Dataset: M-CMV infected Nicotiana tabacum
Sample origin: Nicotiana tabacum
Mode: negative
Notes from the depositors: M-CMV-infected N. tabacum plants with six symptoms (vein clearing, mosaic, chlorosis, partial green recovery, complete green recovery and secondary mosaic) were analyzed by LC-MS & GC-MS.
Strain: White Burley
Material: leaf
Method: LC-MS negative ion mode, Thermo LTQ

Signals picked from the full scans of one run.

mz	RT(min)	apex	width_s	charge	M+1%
190.9	0.57	2.1e6	3	1	6
95.1	0.57	3.0e5	5	-	-
382.7	0.57	7.8e4	2	1	12
173.0	0.57	9.1e4	3	1	8
288.9	0.59	1.2e5	3	1	8
275.0	0.59	2.7e4	3	-	-
454.9	0.59	1.2e4	3	-	-
132.9	0.60	5.8e6	3	1	4
194.8	0.60	5.3e5	2	1	4
117.1	0.60	2.4e5	2	1	5
266.8	0.60	1.9e5	2	1	9
230.9	0.60	1.5e5	2	-	-
103.0	0.60	1.3e5	3	-	-
259.1	0.60	4.7e4	3	-	-
357.0	0.60	4.0e4	2	-	-
292.7	0.60	3.8e4	2	-	-
386.8	0.60	2.6e4	3	-	-
454.4	0.60	2.2e4	3	-	-
207.0	0.60	1.6e4	3	-	-
393.0	0.60	1.4e4	2	-	-
552.7	0.60	1.4e4	2	-	-
328.7	0.60	1.3e4	1	-	-
145.0	0.61	9.5e4	2	-	-
203.1	0.61	1.7e4	2	-	-
305.0	0.61	1.6e4	2	-	-
87.0	0.61	1.9e4	4	-	-
244.0	0.61	1.7e4	2	-	-
101.1	0.61	1.7e4	3	-	-
503.0	0.61	1.6e4	2	1	43
347.0	0.61	1.3e4	2	-	-
506.9	0.61	1.0e4	3	-	-
146.0	0.62	2.3e5	2	1	14
115.1	0.62	9.0e4	3	-	-
228.9	0.62	3.6e4	1	-	-
268.9	0.62	2.4e4	2	-	-
233.0	0.62	1.7e4	3	-	-
346.1	0.62	1.4e4	2	-	-
265.0	0.62	1.3e4	2	-	-
442.9	0.62	1.0e4	2	-	-
135.0	0.63	8.8e5	2	1	6
